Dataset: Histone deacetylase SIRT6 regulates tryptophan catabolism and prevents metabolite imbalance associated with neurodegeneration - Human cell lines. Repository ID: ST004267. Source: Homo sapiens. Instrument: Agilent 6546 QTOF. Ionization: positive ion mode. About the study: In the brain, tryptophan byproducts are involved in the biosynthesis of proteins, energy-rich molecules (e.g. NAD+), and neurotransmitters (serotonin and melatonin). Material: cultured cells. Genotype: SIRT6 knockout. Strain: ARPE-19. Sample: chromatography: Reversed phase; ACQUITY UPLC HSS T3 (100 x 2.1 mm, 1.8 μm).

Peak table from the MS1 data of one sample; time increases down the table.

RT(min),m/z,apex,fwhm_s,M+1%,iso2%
9.16,852.738,1.9e4,25,-,-
9.16,995.132,1.8e4,29,-,-
9.16,942.499,1.8e4,11,-,-
9.16,862.891,1.7e4,13,-,-
9.16,833.669,1.6e4,10,-,-
9.16,874.408,1.6e4,16,-,-
9.16,994.930,1.6e4,8,-,-
9.18,197.114,1.2e5,6,-,-
9.18,852.592,4.1e4,14,54,-
9.18,873.430,3.7e4,26,46,-
9.18,942.256,3.5e4,33,66,-
9.18,994.377,3.2e4,14,-,-
9.18,813.952,2.8e4,13,70,-
9.18,762.017,2.8e4,26,-,-
9.18,761.995,2.8e4,16,-,-
9.18,918.202,2.8e4,23,86,-
9.18,895.707,2.5e4,15,-,-
9.18,942.304,2.4e4,23,66,-
9.18,990.000,2.3e4,11,-,-
9.18,989.002,2.3e4,6,-,-
9.18,942.974,2.2e4,45,-,-
9.18,942.628,2.0e4,10,-,-
9.18,895.324,1.9e4,29,92,-
9.18,918.230,1.9e4,30,-,-
9.18,730.854,1.9e4,14,-,-
9.18,968.508,1.8e4,10,108,-
9.18,895.353,1.8e4,13,146,-
9.18,833.733,1.7e4,10,-,-
9.18,995.170,1.7e4,14,-,-
9.18,995.040,1.7e4,16,-,-
9.18,895.897,1.6e4,15,105,-
9.20,269.136,3.7e4,5,-,-
9.20,795.866,3.2e4,24,-,-
9.20,873.673,2.4e4,14,-,-
9.20,778.608,2.4e4,33,-,-
9.20,873.489,2.3e4,16,75,-
9.20,832.894,2.2e4,13,75,-
9.20,833.295,2.1e4,18,-,-
9.20,873.078,2.1e4,33,75,-
9.20,968.801,1.9e4,26,-,-
9.20,919.059,1.8e4,11,-,-
9.20,941.611,1.8e4,21,-,-
9.20,814.409,1.7e4,8,-,-
9.20,874.473,1.7e4,11,-,-
9.20,951.992,1.7e4,26,-,-
9.20,896.132,1.6e4,23,-,-
9.22,795.822,3.5e4,11,-,-
9.22,942.021,2.7e4,15,-,-
9.22,873.704,2.4e4,45,-,-
9.22,833.244,2.0e4,13,-,-
9.22,814.216,1.7e4,8,-,-
9.24,833.256,1.9e4,8,-,-
9.24,967.419,1.7e4,9,-,-
9.26,895.656,2.1e4,13,-,-
9.26,833.349,2.0e4,24,-,-
9.28,186.221,1.2e5,6,-,-
9.28,158.961,4.1e4,192,-,-
9.28,968.676,2.2e4,30,-,-
9.28,895.340,1.6e4,6,-,-
9.30,967.728,2.2e4,14,-,-
9.30,746.124,1.6e4,10,-,-
9.32,917.884,2.0e4,5,-,-
9.32,895.276,1.7e4,24,-,-
9.35,309.055,6.4e4,5,-,-
9.35,299.026,5.7e4,5,-,-
9.35,264.144,4.2e4,5,-,-
9.35,895.039,2.5e4,21,-,-
9.35,761.970,1.9e4,6,-,-
9.35,873.777,1.7e4,13,-,-
9.37,478.106,1.3e5,5,-,-
9.39,202.216,2.8e4,5,-,-
9.39,813.832,2.4e4,35,-,-
9.39,967.621,1.8e4,29,-,-
9.39,162.112,1.6e4,293,-,-
9.39,857.032,1.6e4,53,-,-
9.41,205.060,1.1e5,5,-,-
9.41,183.078,6.8e4,5,-,-
9.41,852.470,2.3e4,5,-,-
9.41,795.796,2.0e4,18,-,-
9.41,183.086,1.7e4,59,-,-
9.41,856.999,1.6e4,29,-,-
9.43,873.368,2.3e4,40,-,-
9.43,795.773,2.0e4,28,-,-
9.43,830.281,1.8e4,44,-,-
9.43,830.341,1.7e4,39,-,-
9.43,830.439,1.6e4,31,-,-
9.43,805.213,1.6e4,28,-,-
9.45,179.104,4.3e4,5,-,-
9.45,873.267,2.0e4,28,-,-
9.47,185.116,1.0e5,6,-,-
9.47,167.106,4.2e4,5,-,-
9.47,857.066,2.3e4,38,-,-
9.49,325.121,6.6e4,5,-,-
9.49,895.100,2.0e4,29,-,-
9.49,885.667,1.8e4,33,-,-
9.49,857.098,1.8e4,39,-,-
9.49,778.431,1.6e4,11,-,-
9.49,916.137,1.6e4,60,-,-
9.49,916.103,1.6e4,43,-,-
9.51,317.193,9.4e4,5,-,-
9.51,873.237,2.2e4,30,-,-
9.51,942.155,2.0e4,10,-,-
9.51,895.080,1.9e4,24,-,-
9.51,948.786,1.8e4,48,-,-
9.51,948.819,1.7e4,35,-,-
9.51,830.373,1.7e4,50,-,-
9.53,130.122,9.4e4,5,-,-
9.53,916.068,1.7e4,56,-,-
9.53,916.034,1.7e4,54,-,-
9.53,885.531,1.7e4,33,-,-
9.53,830.251,1.7e4,43,-,-
9.53,948.747,1.6e4,49,-,-
9.55,852.519,1.8e4,36,-,-
9.55,942.100,1.8e4,56,-,-
9.55,916.172,1.6e4,54,-,-
9.57,832.678,1.8e4,19,-,-
9.57,857.161,1.7e4,28,-,-
9.60,830.313,2.0e4,41,-,-
9.60,894.999,1.7e4,18,-,-
9.62,161.096,1.3e5,6,-,-
9.62,284.056,3.6e4,8,-,-
9.62,312.216,3.0e4,13,-,-
9.62,895.117,1.8e4,31,-,-
9.62,852.551,1.7e4,43,-,-
9.62,873.286,1.6e4,39,-,-
9.64,342.172,1.6e4,6,-,-
9.66,221.115,3.4e4,10,-,-
9.66,942.151,1.8e4,40,-,-
9.66,918.070,1.7e4,31,-,-
9.66,852.615,1.6e4,33,-,-
9.68,328.193,9.9e4,9,25,-
9.68,942.246,1.7e4,31,-,-
9.68,795.751,1.6e4,24,-,-
9.70,262.074,2.1e4,8,-,-
9.70,917.999,1.9e4,11,-,-
9.70,948.857,1.6e4,51,-,-
9.70,852.492,1.6e4,13,-,-
9.72,873.305,1.9e4,23,-,-
9.72,873.167,1.8e4,13,-,-
9.80,252.156,8.4e4,4,-,-
9.80,230.175,6.7e4,4,-,-
9.83,402.284,3.5e4,5,-,-
9.83,832.733,1.6e4,14,-,-
9.89,144.138,1.3e5,5,-,-
9.89,307.110,2.9e4,9,-,-
9.89,329.093,1.7e4,9,-,-
9.91,202.216,8.7e4,5,-,-
9.93,358.258,5.6e4,10,22,-
9.95,566.134,1.2e5,5,-,-
9.95,572.142,8.2e4,5,29,-
9.95,302.232,4.7e4,5,-,-
9.95,594.124,4.0e4,5,-,-
9.95,545.205,3.8e4,5,-,-
9.95,315.177,3.5e4,9,-,-
9.95,269.135,3.3e4,8,-,-
9.95,295.151,1.7e4,13,-,-
9.97,262.237,1.0e5,5,-,-
9.97,163.075,5.5e4,5,-,-
9.97,297.166,3.2e4,6,-,-
9.97,221.114,3.2e4,10,-,-
9.97,243.156,1.8e4,10,-,-
10.03,314.232,7.4e4,8,19,-
10.08,367.131,7.2e4,5,-,-
10.08,542.252,1.8e4,11,-,-
10.10,326.178,3.9e4,14,29,-
10.12,223.141,4.4e4,5,-,-
10.20,713.167,1.3e5,5,-,-
10.20,379.069,1.2e5,6,20,-
10.20,474.166,6.3e4,5,-,-
10.20,207.543,5.8e4,5,-,-
10.20,456.179,5.3e4,6,-,-
10.20,216.529,5.2e4,5,-,-
10.20,220.067,4.1e4,5,-,-
10.20,437.028,3.5e4,6,-,-
10.20,466.200,1.8e4,6,-,-
10.20,895.011,1.7e4,11,-,-
10.24,169.122,2.2e4,19,-,-
10.26,191.104,6.1e4,20,-,-
10.26,237.146,1.7e4,29,-,-
10.31,709.195,3.2e4,6,-,-
10.33,386.289,3.4e4,5,-,-
10.35,383.251,1.1e5,5,-,-
10.35,226.180,9.7e4,5,-,-
10.35,296.146,7.6e4,5,-,-
10.35,282.146,6.0e4,5,-,-
10.35,289.248,6.0e4,5,-,-
10.35,193.120,4.3e4,6,-,-
10.35,171.138,1.8e4,6,-,-
10.37,466.200,1.6e4,6,-,-
10.43,384.273,4.5e4,5,-,-
10.51,230.211,7.6e4,5,-,-
10.51,252.193,7.2e4,4,-,-
10.51,246.151,2.2e4,6,-,-
10.54,917.401,1.7e4,132,-,-
10.56,190.126,3.0e4,5,-,-
10.58,285.130,6.3e4,5,-,-
10.58,251.161,1.7e4,15,-,-
10.60,312.231,1.7e4,5,-,-
10.62,200.164,1.0e5,6,-,-
10.64,173.165,4.8e4,5,-,-
